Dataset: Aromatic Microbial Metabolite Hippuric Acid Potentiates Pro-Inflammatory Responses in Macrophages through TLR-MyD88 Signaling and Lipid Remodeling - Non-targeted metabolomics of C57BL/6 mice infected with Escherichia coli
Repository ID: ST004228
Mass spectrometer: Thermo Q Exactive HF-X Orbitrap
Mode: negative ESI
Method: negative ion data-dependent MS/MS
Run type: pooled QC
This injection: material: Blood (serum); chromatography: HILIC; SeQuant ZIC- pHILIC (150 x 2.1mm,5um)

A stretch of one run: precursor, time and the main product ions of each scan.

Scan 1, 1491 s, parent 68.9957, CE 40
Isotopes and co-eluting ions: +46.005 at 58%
68.9957 (999), 66.0715 (51), 51.0213 (57)

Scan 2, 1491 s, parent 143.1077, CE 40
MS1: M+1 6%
99.9258 (999), 94.3563 (571), 81.2230 (481), 79.9533 (598), 52.5060 (567), 50.1675 (499)

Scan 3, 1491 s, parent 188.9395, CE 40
188.9397 (999), 173.1418 (89), 65.9559 (70), 59.9851 (87), 56.9956 (665)

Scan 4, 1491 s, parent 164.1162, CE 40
164.1164 (999), 149.0093 (58), 120.0450 (85), 117.9186 (112), 78.9192 (54), 68.0534 (60), 67.0316 (50)

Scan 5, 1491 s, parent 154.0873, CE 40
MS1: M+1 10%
154.0871 (931), 127.0261 (999), 102.0310 (54), 88.0005 (124), 85.0044 (589), 66.0350 (76), 66.0097 (69), 61.9882 (60)

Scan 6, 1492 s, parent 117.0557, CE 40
99.9258 (999)

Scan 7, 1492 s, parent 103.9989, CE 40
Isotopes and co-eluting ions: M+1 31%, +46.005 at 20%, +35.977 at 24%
86.2833 (999), 84.5314 (780), 72.4930 (863), 71.0606 (908)

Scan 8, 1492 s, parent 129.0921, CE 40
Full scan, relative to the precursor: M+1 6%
129.0922 (999), 90.7811 (184), 54.1109 (178), 51.5334 (165)

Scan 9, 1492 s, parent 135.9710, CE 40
135.9709 (999), 114.1029 (161), 109.9417 (247)

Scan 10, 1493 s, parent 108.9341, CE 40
90.9235 (999), 83.2561 (236), 80.7315 (224)

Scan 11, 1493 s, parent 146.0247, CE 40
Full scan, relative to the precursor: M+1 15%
146.0248 (999), 126.6068 (205), 115.8834 (196), 92.3730 (198), 79.9326 (229), 77.3437 (210)

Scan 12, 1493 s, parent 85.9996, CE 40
85.9996 (999), 79.0671 (56), 62.4157 (62), 51.1221 (59)

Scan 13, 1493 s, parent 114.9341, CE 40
114.9341 (999), 104.6285 (24), 97.9313 (293), 57.4613 (24)

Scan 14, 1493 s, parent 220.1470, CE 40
220.1475 (999), 213.7894 (11), 205.1452 (17), 205.1237 (276), 175.9935 (12), 148.0530 (68), 65.0068 (10), 55.0470 (11), 55.0444 (14), 55.0364 (13)

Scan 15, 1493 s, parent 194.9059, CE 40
181.0018 (999), 178.9028 (93), 177.8954 (794), 160.8927 (56), 153.0194 (120), 135.0088 (324), 125.0241 (87), 117.9286 (78), 116.9283 (42), 107.0137 (78)

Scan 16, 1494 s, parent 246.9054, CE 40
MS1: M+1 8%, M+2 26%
246.9057 (999), 169.4231 (49), 117.2754 (46), 93.5729 (53), 57.6300 (47)

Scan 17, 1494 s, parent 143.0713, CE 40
114.6107 (980), 80.3691 (999), 58.4763 (910)

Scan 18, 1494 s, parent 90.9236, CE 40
90.9236 (140), 75.9622 (22), 74.9907 (999), 59.9670 (80)

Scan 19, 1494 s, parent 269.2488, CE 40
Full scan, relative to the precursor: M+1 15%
269.2484 (999), 133.8240 (29), 115.9204 (50)

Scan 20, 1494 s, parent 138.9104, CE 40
138.9110 (582), 115.9206 (999), 109.0251 (325)

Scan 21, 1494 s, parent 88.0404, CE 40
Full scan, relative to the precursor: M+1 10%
88.0405 (999), 65.8187 (376), 58.7392 (398)

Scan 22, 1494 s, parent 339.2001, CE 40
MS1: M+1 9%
339.2003 (999), 320.8892 (55), 304.2536 (77), 214.9183 (53), 183.0123 (395), 114.9912 (51), 61.9882 (58), 52.0267 (43)

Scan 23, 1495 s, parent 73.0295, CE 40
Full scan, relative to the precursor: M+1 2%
73.0295 (999)

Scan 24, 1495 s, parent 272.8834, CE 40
272.8833 (318), 254.8728 (21), 236.8629 (31), 116.9285 (999), 99.9258 (30), 61.9882 (124)

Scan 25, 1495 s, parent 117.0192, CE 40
99.9258 (999)

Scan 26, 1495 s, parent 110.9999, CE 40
111.0001 (999), 97.9258 (200), 87.9497 (203), 65.9984 (492)

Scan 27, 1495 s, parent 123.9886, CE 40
102.9686 (919), 66.5938 (999)

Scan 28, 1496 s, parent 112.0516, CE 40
112.0516 (999), 100.4894 (228), 55.0306 (180), 51.1864 (208)

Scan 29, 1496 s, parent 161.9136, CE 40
161.9137 (151), 144.8914 (27), 115.9207 (999), 61.9882 (25)

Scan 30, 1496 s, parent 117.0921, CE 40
99.9257 (999)

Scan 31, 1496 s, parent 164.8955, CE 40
164.8955 (999), 149.0095 (833), 147.8927 (67), 136.0529 (47), 121.0294 (386), 93.1007 (34), 91.0221 (46), 83.9542 (29), 74.9905 (56), 74.0410 (28)

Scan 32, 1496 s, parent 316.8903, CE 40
235.2909 (51), 194.9064 (193), 176.8952 (108), 116.9286 (999), 82.9403 (59)

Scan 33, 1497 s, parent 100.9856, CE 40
60.9522 (425), 56.9956 (999)

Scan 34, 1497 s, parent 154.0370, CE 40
154.0377 (165), 141.9183 (36), 127.0262 (999), 102.0311 (43), 94.9689 (39), 88.0004 (144), 85.0044 (588), 66.0096 (55), 61.9883 (112), 52.0190 (40)

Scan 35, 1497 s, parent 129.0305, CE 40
124.3256 (754), 120.1560 (999), 119.7408 (610), 99.7853 (650), 98.5100 (711), 82.4291 (859), 80.8241 (817), 79.5432 (635), 76.6422 (648), 63.2313 (660)

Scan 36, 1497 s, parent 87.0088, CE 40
87.0085 (731), 78.9589 (999), 75.5787 (634), 52.3963 (610)

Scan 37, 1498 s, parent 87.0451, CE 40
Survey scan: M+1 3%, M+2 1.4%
87.0451 (999), 83.6515 (33)

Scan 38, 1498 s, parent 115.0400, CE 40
97.9313 (999), 71.0139 (94)

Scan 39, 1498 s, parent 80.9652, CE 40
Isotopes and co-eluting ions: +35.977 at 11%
80.9652 (999), 78.9590 (58)

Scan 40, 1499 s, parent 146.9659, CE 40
128.1665 (122), 107.6466 (105), 74.9817 (110), 73.2108 (121), 66.5885 (123), 61.9882 (999)

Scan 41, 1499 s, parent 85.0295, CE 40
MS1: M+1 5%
85.0295 (999), 57.3655 (153)

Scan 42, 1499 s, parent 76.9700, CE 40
76.9700 (999), 71.0284 (6), 59.9851 (11), 59.9671 (20)

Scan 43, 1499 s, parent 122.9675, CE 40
83.8669 (223), 78.9592 (999), 75.0851 (259)

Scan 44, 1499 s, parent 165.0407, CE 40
165.0416 (198), 154.0313 (37), 149.0095 (999), 147.8930 (80), 136.0529 (80), 121.0294 (403), 93.0345 (46), 93.0014 (36), 74.9909 (64), 67.9753 (38)

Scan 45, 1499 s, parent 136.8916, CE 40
136.8918 (999), 117.0165 (129), 90.9775 (107), 65.0015 (299)

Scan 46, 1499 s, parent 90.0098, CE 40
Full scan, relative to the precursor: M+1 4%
90.0097 (999), 89.1013 (13)

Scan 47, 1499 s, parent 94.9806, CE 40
77.9696 (999), 71.1263 (26), 50.6799 (23)

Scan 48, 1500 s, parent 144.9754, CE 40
92.9505 (999), 71.8017 (774), 67.1256 (876), 50.3058 (739)

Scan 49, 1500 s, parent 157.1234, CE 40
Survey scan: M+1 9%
81.0210 (999), 70.3542 (857)

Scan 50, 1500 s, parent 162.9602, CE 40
156.8890 (89), 147.0816 (210), 147.0304 (98), 145.8908 (498), 133.0658 (688), 122.9675 (348), 116.9207 (999), 93.9551 (94), 89.0426 (126), 56.9955 (656)

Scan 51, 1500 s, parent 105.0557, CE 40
82.5974 (999), 70.4484 (886), 68.4046 (963)

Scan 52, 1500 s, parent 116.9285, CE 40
108.0592 (44), 106.0351 (43), 103.3363 (36), 100.9259 (999), 99.3237 (43)

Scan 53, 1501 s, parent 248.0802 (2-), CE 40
287.0397 (41), 248.0801 (999), 233.4291 (59), 191.0096 (50), 184.5047 (152), 184.0019 (821), 120.2702 (37), 79.9573 (64), 61.9881 (75), 59.4492 (42)

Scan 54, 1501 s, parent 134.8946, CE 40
134.8947 (999), 99.9263 (52), 66.9309 (31)

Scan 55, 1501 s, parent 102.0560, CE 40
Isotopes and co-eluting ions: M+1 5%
102.0560 (999), 73.0295 (872), 61.9882 (541), 58.0284 (426)

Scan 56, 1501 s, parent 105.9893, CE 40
105.9887 (319), 78.9590 (901), 63.3302 (242), 59.9962 (999), 50.4895 (233)

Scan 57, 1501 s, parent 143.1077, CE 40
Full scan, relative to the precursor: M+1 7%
129.6908 (781), 126.0468 (814), 123.4678 (855), 99.9259 (999), 72.3419 (886), 64.3417 (734), 57.8482 (820)

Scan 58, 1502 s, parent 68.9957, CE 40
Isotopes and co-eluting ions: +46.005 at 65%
68.9957 (999), 63.7268 (56)

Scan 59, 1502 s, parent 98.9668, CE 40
57.0342 (999)

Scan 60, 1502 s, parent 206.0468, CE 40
166.0544 (999), 125.9294 (68), 119.0016 (44), 79.9573 (240)

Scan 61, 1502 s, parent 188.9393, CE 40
188.9399 (999), 71.0503 (97), 59.9851 (277), 59.9311 (104), 56.9955 (720)

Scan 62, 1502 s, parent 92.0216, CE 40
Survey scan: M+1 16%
75.9940 (219), 75.9902 (999), 74.9908 (182), 59.9673 (165)

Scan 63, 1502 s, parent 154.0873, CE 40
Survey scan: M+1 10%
154.0873 (931), 127.0262 (999), 102.0310 (55), 88.0003 (137), 85.0043 (541), 66.0096 (84), 61.9881 (138), 53.9935 (36)

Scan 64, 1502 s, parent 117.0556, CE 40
99.9258 (999)

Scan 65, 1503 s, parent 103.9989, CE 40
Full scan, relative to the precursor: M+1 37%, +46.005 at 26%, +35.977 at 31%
72.8709 (835), 69.8563 (853), 67.1875 (856), 54.5218 (999)

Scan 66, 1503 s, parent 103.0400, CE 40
100.1086 (828), 96.9600 (722), 83.0891 (666), 78.9189 (834), 75.0837 (999), 73.9398 (732), 71.0237 (764), 64.9774 (659), 62.0261 (647), 52.0676 (826)

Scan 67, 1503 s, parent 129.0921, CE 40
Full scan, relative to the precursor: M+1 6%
129.0923 (999), 86.4175 (233), 58.8235 (215), 56.7973 (207)

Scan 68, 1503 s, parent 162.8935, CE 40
162.8936 (999), 147.0821 (21), 145.8905 (82), 133.0660 (112), 122.9677 (66), 116.9210 (130), 101.0244 (25), 89.0429 (23), 61.9882 (17), 56.9957 (64)

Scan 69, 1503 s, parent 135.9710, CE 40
135.9708 (999), 109.9418 (268), 80.9653 (185)

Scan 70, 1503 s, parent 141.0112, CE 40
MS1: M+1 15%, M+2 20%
141.0112 (999), 112.1394 (267), 104.8071 (289), 72.2152 (307), 70.7065 (265)

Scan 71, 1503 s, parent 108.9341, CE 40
96.6541 (272), 90.9237 (999), 80.2615 (270)

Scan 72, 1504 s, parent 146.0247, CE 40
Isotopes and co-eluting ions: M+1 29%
146.0249 (999), 140.0295 (192), 109.5713 (185), 93.8001 (183), 88.0507 (201), 84.8478 (184), 72.7796 (178), 50.6172 (176)

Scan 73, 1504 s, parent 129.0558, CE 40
125.6110 (788), 120.8314 (771), 110.0871 (999), 85.5257 (717), 67.2840 (738), 55.5031 (607)

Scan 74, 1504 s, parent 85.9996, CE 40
85.9996 (999), 78.3017 (42), 71.6206 (44), 66.0213 (44), 59.5193 (43)

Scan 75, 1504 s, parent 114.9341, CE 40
114.9340 (999), 97.9313 (300), 81.8904 (30), 69.0742 (22)

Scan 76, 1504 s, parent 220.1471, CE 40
220.1475 (999), 205.1236 (279), 183.8730 (11), 148.0533 (57), 116.9277 (12), 55.0471 (11), 55.0362 (15)

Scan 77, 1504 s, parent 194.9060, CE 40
181.0018 (999), 178.9035 (66), 177.8953 (808), 160.8923 (30), 153.0189 (120), 135.0090 (302), 125.0240 (98), 117.9285 (77), 116.9283 (44), 107.0140 (58)

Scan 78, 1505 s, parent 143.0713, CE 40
101.7577 (831), 97.4822 (788), 78.5385 (999), 77.8495 (932), 77.1782 (831), 58.5244 (799), 53.4427 (808), 52.1964 (802)

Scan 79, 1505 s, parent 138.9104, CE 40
138.9108 (708), 115.9206 (999), 109.0251 (367)

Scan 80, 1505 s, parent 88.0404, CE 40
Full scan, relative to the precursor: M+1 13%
88.0405 (999), 76.0055 (588), 67.6362 (500), 66.6381 (530)

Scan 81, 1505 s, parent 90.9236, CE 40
90.9236 (136), 74.9908 (999), 59.9671 (84)

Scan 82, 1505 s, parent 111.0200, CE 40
111.0195 (881), 65.9984 (999), 54.9024 (374)

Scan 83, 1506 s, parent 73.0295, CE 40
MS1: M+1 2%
73.0295 (999), 58.4116 (16)

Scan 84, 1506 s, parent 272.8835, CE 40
272.8837 (315), 254.8731 (46), 228.8692 (21), 116.9285 (999), 99.9258 (24), 61.9882 (138)

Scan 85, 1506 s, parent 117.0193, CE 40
99.9258 (999)

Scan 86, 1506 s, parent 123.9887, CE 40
62.6872 (999), 60.3049 (834), 51.3958 (890)

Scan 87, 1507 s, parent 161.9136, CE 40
161.9135 (162), 144.8908 (25), 115.9208 (999), 61.9881 (23)

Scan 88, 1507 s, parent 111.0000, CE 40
110.9998 (999), 65.9986 (479)

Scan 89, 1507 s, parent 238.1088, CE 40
238.1109 (999), 233.0758 (407), 220.8600 (465), 219.8600 (422), 194.9055 (500), 194.1391 (601), 194.1190 (607), 159.8942 (818), 117.9849 (336), 116.9287 (727)

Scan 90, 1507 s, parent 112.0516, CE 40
112.0518 (999), 99.1284 (285), 68.9956 (354), 66.3255 (295), 60.4854 (260), 54.7502 (246), 50.1877 (276)

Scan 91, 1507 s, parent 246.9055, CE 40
246.9052 (999), 184.0372 (48), 160.0741 (56), 104.8760 (58)

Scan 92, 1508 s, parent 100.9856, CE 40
68.3302 (370), 64.2071 (400), 59.0226 (319), 56.9954 (999)

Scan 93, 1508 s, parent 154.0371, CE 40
154.0376 (181), 127.0262 (999), 102.0308 (50), 88.0003 (115), 85.0043 (536), 66.0349 (49), 66.0097 (103), 61.9884 (75)

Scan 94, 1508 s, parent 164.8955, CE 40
164.8957 (999), 149.0096 (851), 147.8926 (61), 136.0522 (37), 121.0295 (361), 110.1403 (26), 93.0015 (29), 91.0219 (31), 74.9907 (71)

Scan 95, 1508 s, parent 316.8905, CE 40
194.9062 (270), 119.8846 (60), 116.9287 (999), 82.2978 (60), 69.7053 (50), 60.1814 (66)

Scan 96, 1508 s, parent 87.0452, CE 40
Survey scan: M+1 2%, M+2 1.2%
87.0452 (999), 78.9589 (51)

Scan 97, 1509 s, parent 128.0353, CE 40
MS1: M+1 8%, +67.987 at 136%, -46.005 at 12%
128.0357 (999), 119.4685 (440), 108.5700 (503), 100.1576 (464)

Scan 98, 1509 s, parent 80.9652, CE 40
80.9652 (999), 78.9591 (109)

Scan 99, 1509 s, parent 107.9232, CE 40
99.9257 (999), 92.0532 (170), 81.3393 (158)

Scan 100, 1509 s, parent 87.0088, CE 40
78.9585 (999), 64.4922 (732), 55.1154 (700)
